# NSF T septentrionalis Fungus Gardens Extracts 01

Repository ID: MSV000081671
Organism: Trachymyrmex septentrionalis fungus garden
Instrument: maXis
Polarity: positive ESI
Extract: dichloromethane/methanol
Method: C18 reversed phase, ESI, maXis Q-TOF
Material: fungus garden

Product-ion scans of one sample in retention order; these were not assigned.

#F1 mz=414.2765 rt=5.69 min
359.2467 90; 355.1305 88; 350.8250 104; 345.0086 142; 325.8901 78; 316.1725 173; 315.1783 769; 304.1013 213; 303.0961 309; 239.1647 75; 239.0598 80; 238.1299 267; 237.1273 999; 226.0227 85; 221.0200 257; 207.1301 147; 204.1059 109; 181.0321 150

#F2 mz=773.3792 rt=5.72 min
702.9645 33; 622.4244 32; 556.8163 29; 538.0224 35; 519.0659 32; 507.1593 39; 455.2451 32; 433.1374 30; 410.1856 43; 409.1818 129; 388.1980 120; 387.1949 454; 352.9614 36; 332.1340 217; 331.1808 38; 331.1314 999; 232.0979 35; 231.0797 52

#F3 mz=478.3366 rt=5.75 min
443.1490 97; 386.2912 111; 379.1182 189; 375.1018 77; 368.2849 253; 361.1157 115; 355.8396 81; 325.0879 91; 322.2626 135; 321.2640 143; 320.2579 999; 309.2636 107; 308.2574 463; 268.1452 70; 252.1100 73; 242.2478 323; 237.0999 70; 225.2138 80

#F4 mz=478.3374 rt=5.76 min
386.2893 47; 369.2864 36; 368.2805 167; 350.2673 35; 322.2687 24; 321.2610 205; 320.2585 999; 309.2608 62; 308.2589 250; 243.2477 26; 242.2483 172

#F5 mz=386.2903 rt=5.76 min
362.2065 93; 342.9869 77; 338.1974 91; 332.1356 114; 331.1391 144; 330.9059 68; 321.2620 93; 320.2639 230; 268.0881 117; 260.1266 127; 251.1285 71; 242.2471 83; 233.1082 100; 232.1030 109; 227.0486 164; 215.0680 85; 176.0222 127; 175.0158 999

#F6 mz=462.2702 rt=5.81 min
447.2487 41; 446.2452 267; 445.2435 850; 401.2194 170; 383.2036 51; 382.1039 38; 346.1611 70; 345.1537 473; 273.1721 138; 256.1678 67; 255.1577 559; 218.1110 85; 217.1080 999; 211.1338 232; 199.0974 76; 193.1274 36; 174.0850 70; 173.0814 304

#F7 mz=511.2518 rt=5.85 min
511.2509 999; 433.9584 70; 433.0664 29; 428.0869 31; 421.2870 36; 419.0958 31; 407.0925 36; 403.9776 32; 403.4803 33; 390.9827 28; 388.8277 27; 378.9753 40; 357.1444 28; 309.9715 28; 287.0146 29; 282.9376 32; 277.1357 32; 231.0025 33

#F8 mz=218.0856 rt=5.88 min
203.1413 999

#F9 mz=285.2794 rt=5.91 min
270.0429 79; 247.0462 31; 240.2364 78; 238.0657 112; 236.0461 94; 219.1465 122; 200.2033 100; 196.1406 108; 195.1374 999; 193.1639 70; 192.8166 85; 191.1445 95; 113.9191 71

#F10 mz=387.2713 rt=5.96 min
387.2704 999; 385.3276 79; 343.1660 77; 331.0008 35; 323.2231 64; 303.0334 59; 284.8951 26; 267.2339 103; 259.9720 72; 255.0748 67; 245.0906 90; 224.8983 81; 183.0234 58; 182.9528 110

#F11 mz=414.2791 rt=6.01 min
411.3222 36; 316.1773 111; 315.1739 436; 238.1299 195; 237.1278 999; 211.1122 39; 209.1336 46; 180.0956 25

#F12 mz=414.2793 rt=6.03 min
412.1997 31; 411.1882 26; 316.1779 127; 315.1745 432; 239.1301 26; 239.1027 22; 238.1305 171; 237.1276 999; 219.0911 24; 209.1288 39; 195.1116 24

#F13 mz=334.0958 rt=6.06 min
332.2986 166; 331.2172 184; 327.0524 75; 319.0506 122; 315.2221 91; 303.1145 141; 297.1400 95; 276.0207 100; 267.1649 130; 267.0525 306; 259.1963 147; 259.1411 189; 255.0718 130; 234.1946 331; 233.1914 999; 206.0999 261; 191.1396 102; 177.1301 127

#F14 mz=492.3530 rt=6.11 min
456.2678 59; 432.2604 71; 402.3002 67; 401.3089 110; 400.3194 72; 382.3415 130; 382.2898 175; 381.1247 119; 371.1556 83; 364.2843 78; 337.1101 62; 335.2758 210; 334.2751 999; 322.2735 275; 312.0645 105; 256.2695 420; 255.0697 59; 180.9778 85

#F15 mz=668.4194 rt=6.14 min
566.1933 81; 555.0963 66; 542.9541 69; 524.4647 110; 444.0424 90; 415.3190 114; 414.3208 584; 397.4085 77; 397.3194 153; 396.3067 188; 348.2851 358; 337.2943 493; 336.2884 999; 313.1652 85; 295.0748 94; 277.1302 83; 270.2721 130; 251.1376 83

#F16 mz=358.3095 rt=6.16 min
356.2445 97; 356.1942 61; 355.2179 124; 340.2740 65; 330.2611 86; 317.1995 207; 279.1919 104; 274.2028 78; 261.2127 84; 260.2127 260; 259.2055 999; 239.1434 79; 229.0386 89; 219.1352 66; 207.0050 73; 204.1537 131; 175.0146 120; 174.0966 85

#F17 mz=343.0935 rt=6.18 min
327.2015 32; 298.2664 28; 296.2912 35; 279.0912 31; 264.0353 31; 263.0081 30; 262.0174 230; 261.0517 56; 261.0157 999; 244.9950 42; 244.0131 48; 243.1260 40; 243.0042 68; 234.0031 69; 233.0239 135; 228.0374 81; 215.9928 31; 173.1284 37

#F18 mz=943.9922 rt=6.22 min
943.9944 999; 887.4200 103; 886.3505 110; 880.3063 127; 822.9273 149; 795.3361 118; 771.3441 169; 604.9906 103; 602.0903 103; 569.2110 145; 543.2341 128; 537.4619 133; 465.0969 116; 425.2894 121; 391.2737 157; 377.4670 186; 344.1125 167; 320.9004 130

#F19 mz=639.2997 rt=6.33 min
639.2990 999; 581.2729 52; 539.2013 41; 491.2751 52; 466.0367 50; 450.8574 48; 430.1567 65; 400.2197 63; 387.0041 37; 375.2023 44; 370.9725 43; 353.9495 38; 331.1877 63; 329.2256 55; 329.2005 42; 328.0389 41; 285.0524 44; 281.9238 40

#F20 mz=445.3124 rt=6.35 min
445.3136 999; 443.3049 42; 381.2346 57; 378.1637 46; 369.1917 43; 366.8975 32; 366.0690 25; 362.9860 30; 362.1755 105; 355.0376 37; 327.9018 59; 313.9435 37; 305.9560 32; 270.9246 27; 265.1656 47; 259.9939 24; 254.8781 40; 249.1425 52

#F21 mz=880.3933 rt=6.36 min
880.3928 999; 838.0283 101; 821.3766 238; 820.3770 437; 740.3303 89; 729.0997 97; 728.9156 96; 723.0186 123; 709.0854 89; 659.2170 94; 600.0463 91; 574.6825 109; 417.0519 115; 323.1033 137; 318.2191 130; 287.1734 99; 284.0502 102; 223.9556 97

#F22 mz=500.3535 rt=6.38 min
482.9902 80; 433.0047 83; 402.2475 217; 401.2458 999; 353.2485 188; 353.1784 82; 345.1755 96; 331.8704 76; 313.1334 99; 310.8434 108; 308.9960 83; 279.1201 83; 267.1385 158; 247.0501 128; 239.1368 87; 226.0998 97; 211.1153 104; 200.9582 79

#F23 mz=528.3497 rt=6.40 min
528.3517 999; 526.6334 65; 491.1694 40; 469.2466 39; 442.4820 45; 432.9744 50; 420.2976 40; 410.7869 43; 405.2169 47; 381.1404 52; 340.1690 65; 319.1118 44; 300.0717 40; 277.1006 53; 263.1395 44; 248.1196 53; 228.9819 46; 208.1684 40

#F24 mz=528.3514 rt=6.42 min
528.3455 999; 492.9950 64; 449.1107 94; 387.0269 69; 385.8127 92; 374.6844 62; 368.8605 129; 345.2418 80; 341.1700 80; 334.9177 99; 330.9927 139; 322.8878 77; 312.9681 92; 293.0314 65; 282.0075 77; 265.1156 74; 224.1083 70; 218.1013 116

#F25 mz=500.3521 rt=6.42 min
453.9416 132; 433.7719 130; 402.2455 183; 401.2515 999; 396.8302 127; 350.8206 176; 343.9341 165; 323.2095 169; 317.1960 120; 315.2081 249; 293.0830 169; 267.1379 543; 267.0484 162; 249.9558 136; 234.1798 209; 227.0909 129; 203.0855 160; 197.0534 155

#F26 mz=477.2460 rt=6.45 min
477.2479 999; 456.8654 31; 421.2165 36; 398.1888 82; 397.1852 283; 396.8994 27; 377.0048 39; 375.8281 38; 322.1379 43; 270.1477 65; 264.1628 44; 250.9879 25; 250.1113 27; 249.1036 50; 247.1675 39; 235.0935 49; 230.0344 34; 194.0633 50

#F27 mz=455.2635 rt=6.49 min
440.3941 524; 439.2881 333; 399.3199 364; 398.3261 999; 381.3193 325; 380.3170 739; 353.2475 314; 287.0911 287; 247.2420 256; 247.1173 463; 243.1354 283; 230.2080 272; 229.1460 555; 211.1337 524; 207.0997 280; 204.1716 321; 194.0943 264; 192.8449 272

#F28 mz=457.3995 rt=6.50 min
457.4008 999; 439.3903 52; 437.3507 35; 414.4135 42; 399.3299 235; 398.3288 874; 381.3170 180; 380.3152 464; 378.1574 35; 363.2666 34; 334.3051 44; 282.2802 128; 265.8520 35; 265.2611 75; 247.2383 39; 217.1587 42; 206.0911 35; 191.0044 33

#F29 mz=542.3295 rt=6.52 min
542.3271 999; 485.2089 76; 453.9406 89; 450.1850 100; 429.0287 70; 420.3007 60; 398.7289 68; 392.8191 100; 375.1530 67; 363.0185 63; 357.2233 90; 332.3447 59; 297.8236 59; 290.0499 93; 256.9687 62; 256.9050 74; 255.2768 135; 234.0540 70

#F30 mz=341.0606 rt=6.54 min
338.2818 109; 305.1572 65; 251.0714 153; 247.0641 76; 236.1077 63; 233.0594 88; 224.0818 156; 223.0749 999; 210.1325 94; 195.0872 399; 194.1077 66; 187.9495 51; 181.1469 97; 179.0862 103; 178.0804 199; 177.1638 41; 167.0914 140; 165.0715 193

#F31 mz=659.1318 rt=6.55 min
577.3350 78; 570.2704 87; 513.8454 78; 478.9836 85; 445.9681 66; 396.9681 77; 360.0732 75; 359.0706 130; 357.2516 75; 341.0595 999; 326.9036 86; 319.0768 143; 299.0585 81; 280.1133 91; 251.0642 115; 195.0871 79; 191.1062 65; 168.8905 107

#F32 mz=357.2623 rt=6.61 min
357.2609 999; 321.9806 63; 313.2556 74; 308.9840 65; 305.1549 130; 298.2338 104; 287.1701 78; 266.0610 70; 260.0265 73; 256.0618 83; 232.0249 163; 226.0615 96; 201.1298 63; 200.1528 78; 200.1284 75; 190.9084 75; 183.1241 73; 182.1146 122

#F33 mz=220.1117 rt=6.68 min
220.1099 999; 218.1022 407; 217.0892 139; 209.8863 37; 205.0933 315; 204.0826 478; 203.0908 139; 202.0809 416; 193.0885 133; 192.0723 91; 189.1424 114; 179.0242 70; 178.0757 44; 177.0651 29; 176.0700 92; 164.0636 75

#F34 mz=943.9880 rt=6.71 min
943.9956 999; 902.8948 137; 717.1851 144; 695.3749 176; 619.6539 144; 575.8688 176; 523.4685 257; 467.2136 137; 451.9838 142; 442.4893 182; 425.3007 137; 424.4765 139; 413.1542 183; 398.2851 185; 352.9724 140; 332.9062 209; 330.8369 159; 277.0710 170

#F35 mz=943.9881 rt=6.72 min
943.9921 999; 942.1392 124; 940.9744 155; 905.4215 125; 767.1776 134; 757.1919 150; 656.0339 120; 559.7722 130; 526.7593 165; 507.3309 122; 467.2122 205; 452.1071 129; 452.0265 122; 438.9081 120; 395.4753 144; 354.1685 134; 322.9933 134; 231.9727 167

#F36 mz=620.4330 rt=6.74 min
620.4321 159; 618.2078 163; 617.2152 241; 515.2286 121; 465.1647 112; 446.0229 134; 336.0511 118; 278.2182 317; 277.2167 999; 275.1967 186; 259.2008 196; 234.2079 132; 233.1891 430; 231.1749 116; 210.1216 122; 209.1195 132; 197.0947 169; 173.1307 122

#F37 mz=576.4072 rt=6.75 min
518.2360 62; 447.2614 72; 444.9124 67; 302.7803 75; 294.2318 59; 291.0941 61; 279.2254 74; 278.2202 236; 277.2152 999; 276.2516 69; 275.1483 99; 271.1551 59; 238.0911 57; 238.0078 57; 234.1916 170; 233.1885 889; 209.1227 108; 193.1193 59

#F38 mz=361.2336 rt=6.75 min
361.2352 999; 359.2340 33; 341.2024 31; 337.2175 14; 335.7213 23; 303.2285 20; 285.0981 23; 283.2600 18; 278.0431 35; 275.0307 16; 260.1977 24; 260.1325 21; 248.1037 20; 220.9539 22; 217.1020 28; 215.1392 23; 197.1627 26

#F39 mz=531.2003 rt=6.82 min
531.1991 929; 497.2504 61; 496.2292 170; 495.2272 999; 478.2106 54; 452.3310 61; 451.3191 97; 413.1454 184; 385.1929 67; 352.2249 68; 339.1844 39; 303.1081 128; 286.0977 53; 285.1007 267; 277.2219 63; 268.0755 44; 263.1734 40; 218.9907 39

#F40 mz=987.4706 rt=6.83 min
534.2023 62; 533.1984 306; 532.2032 280; 531.1999 999

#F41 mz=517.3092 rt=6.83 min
515.2166 36; 479.2429 50; 440.2705 46; 439.2644 100; 413.1469 40; 340.1711 39; 339.1802 154; 329.2325 45; 303.1596 39; 294.2240 36; 287.1392 53; 275.1445 50; 269.1227 56; 230.1483 49; 229.1415 478; 212.1313 46; 211.1318 999; 193.1248 56

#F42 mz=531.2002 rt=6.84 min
531.1997 999; 497.2270 97; 496.3378 32; 496.2313 126; 495.2239 947; 477.2057 61; 451.3326 83; 414.1642 38; 413.1478 296; 412.1957 30; 385.1921 30; 370.2339 44; 324.2305 46; 303.1092 67; 286.1001 36; 285.1005 310; 267.0891 105; 251.0858 30

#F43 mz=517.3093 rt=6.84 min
479.2852 87; 421.2517 63; 405.0393 60; 357.1833 90; 339.1750 113; 294.1250 75; 292.1685 61; 292.1357 64; 289.1208 63; 275.0710 98; 270.1241 63; 269.1126 68; 229.1431 412; 213.1426 63; 212.1351 75; 211.1317 999; 194.1240 71; 193.1216 112

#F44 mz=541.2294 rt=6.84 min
541.2284 999; 513.2213 31; 496.2256 125; 495.2271 305; 483.2581 23; 481.2810 34; 480.2607 168; 479.2595 113; 477.1953 23; 414.1554 25; 413.1460 99; 403.2035 23; 385.1890 41; 303.1142 55; 287.0988 26; 286.1126 61; 285.0961 101; 267.0880 60

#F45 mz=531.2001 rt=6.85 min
531.1995 999; 496.2253 277; 495.2239 779; 451.3363 84; 451.2142 66; 414.1613 52; 413.1420 346; 401.2464 45; 372.0396 53; 362.2256 52; 354.2385 49; 352.2254 261; 351.1528 54; 324.2268 61; 303.1067 116; 303.0741 49; 285.0985 316; 268.1683 66

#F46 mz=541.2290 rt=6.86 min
541.2280 999; 538.3411 64; 496.2291 74; 495.2295 395; 481.2762 91; 480.2575 227; 479.2612 193; 477.2358 53; 413.1461 126; 356.8607 51; 352.1339 53; 332.2156 47; 331.0657 52; 328.8817 47; 312.0714 53; 303.1049 165; 285.1042 91; 268.0911 62

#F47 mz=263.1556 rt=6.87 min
263.1558 999; 261.1268 138; 230.1469 63; 209.0902 43; 208.1007 117; 207.0943 481; 191.1207 61; 191.0933 77; 180.0846 67

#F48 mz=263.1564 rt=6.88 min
263.1545 999; 261.1252 103; 209.0880 150; 208.0997 74; 207.0923 974; 188.1059 91; 176.1037 55

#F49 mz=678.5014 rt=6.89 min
537.4828 60; 536.8154 51; 524.4761 327; 523.4700 999; 477.1392 36; 473.2315 37; 411.9846 36; 410.1765 51; 394.9311 35; 388.1928 44; 339.9333 53; 323.1300 36; 309.1828 56; 300.7627 51; 282.2763 37; 280.2549 47; 259.1539 45; 182.1010 51

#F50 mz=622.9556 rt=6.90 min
621.2458 27; 324.9693 90; 323.9759 119; 322.9732 999; 321.1817 112

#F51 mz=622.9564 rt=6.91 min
514.0966 28; 475.9866 24; 475.1049 22; 343.2152 22; 341.9837 31; 324.9687 93; 323.9785 143; 323.2007 29; 322.9728 999; 322.1812 94; 321.1809 148

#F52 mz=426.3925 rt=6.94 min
426.3947 198; 374.2913 76; 370.3266 123; 368.1449 77; 355.2122 78; 326.3678 100; 326.3020 999; 286.2711 120; 276.0574 85; 270.2454 159; 269.2456 888; 258.0063 91; 251.1216 93; 241.0110 85; 236.1284 80; 225.8883 112; 197.0795 113; 175.0662 87

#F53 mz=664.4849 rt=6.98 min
661.4573 238; 621.2431 202; 588.8760 146; 533.3262 175; 524.4683 409; 523.4718 999; 479.2536 145; 472.7083 183; 471.2848 154; 433.2576 169; 369.3165 188; 346.9080 175; 336.9781 188; 281.1436 204; 268.2622 162; 255.2309 207; 238.9614 145; 207.2180 164

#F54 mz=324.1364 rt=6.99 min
324.1351 999; 308.3637 50; 308.2853 45; 305.1591 52; 304.1153 64; 287.0095 75; 220.1269 98; 209.0993 68; 207.9833 52; 181.0703 39

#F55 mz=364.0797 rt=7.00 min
364.0801 999; 316.0703 58; 293.0974 39; 286.0364 268; 284.2960 54; 271.0822 71; 265.0158 51; 262.0147 73; 261.0179 127; 260.0171 280; 258.8558 53; 257.0909 45; 244.1089 44; 244.0152 69; 198.0966 98; 193.1021 51; 184.0841 68; 183.0605 51

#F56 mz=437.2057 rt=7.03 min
427.0634 381; 401.1090 264; 396.1540 285; 382.9834 201; 380.3219 999; 312.1718 386; 302.1451 425; 286.1985 244; 283.0222 196; 265.2570 287; 247.1287 270; 240.9991 384; 227.2061 221; 222.9884 229; 204.9863 206; 197.1678 211; 195.0178 219; 186.0133 328

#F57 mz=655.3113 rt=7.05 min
655.3066 219; 601.3687 93; 601.2620 98; 600.2533 412; 599.2520 807; 546.9660 98; 545.1938 115; 544.1938 429; 543.1881 999; 487.1253 453; 387.1946 100; 370.1738 136; 369.1806 873; 313.1148 582; 283.1090 192; 227.0435 344; 181.0239 137; 180.1063 145

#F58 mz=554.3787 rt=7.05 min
551.3431 108; 534.4575 110; 534.1943 152; 475.1373 107; 474.1257 137; 439.2121 124; 416.2157 108; 404.1818 112; 357.1105 141; 341.1843 113; 334.2176 137; 302.9956 108; 302.1526 136; 301.1431 999; 291.1419 103; 255.2244 141; 227.2089 118; 225.0375 145

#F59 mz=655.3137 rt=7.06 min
600.2569 284; 599.2475 999; 545.1943 78; 544.1941 271; 543.1855 810; 488.1325 74; 487.1526 72; 487.1313 70; 370.1867 233; 369.1822 579; 367.2758 69; 313.1164 466; 283.1111 162; 262.0482 69; 255.2315 170; 227.0486 125; 181.0244 70; 175.0151 79

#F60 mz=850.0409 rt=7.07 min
811.3247 22; 810.9667 20; 810.0010 42; 808.9999 175; 807.9985 999; 806.7275 21; 791.4444 24; 743.9495 24; 675.9690 25; 624.4344 31; 535.1100 22; 448.1801 37; 407.1556 21; 405.3413 21; 341.2261 22; 299.2602 131
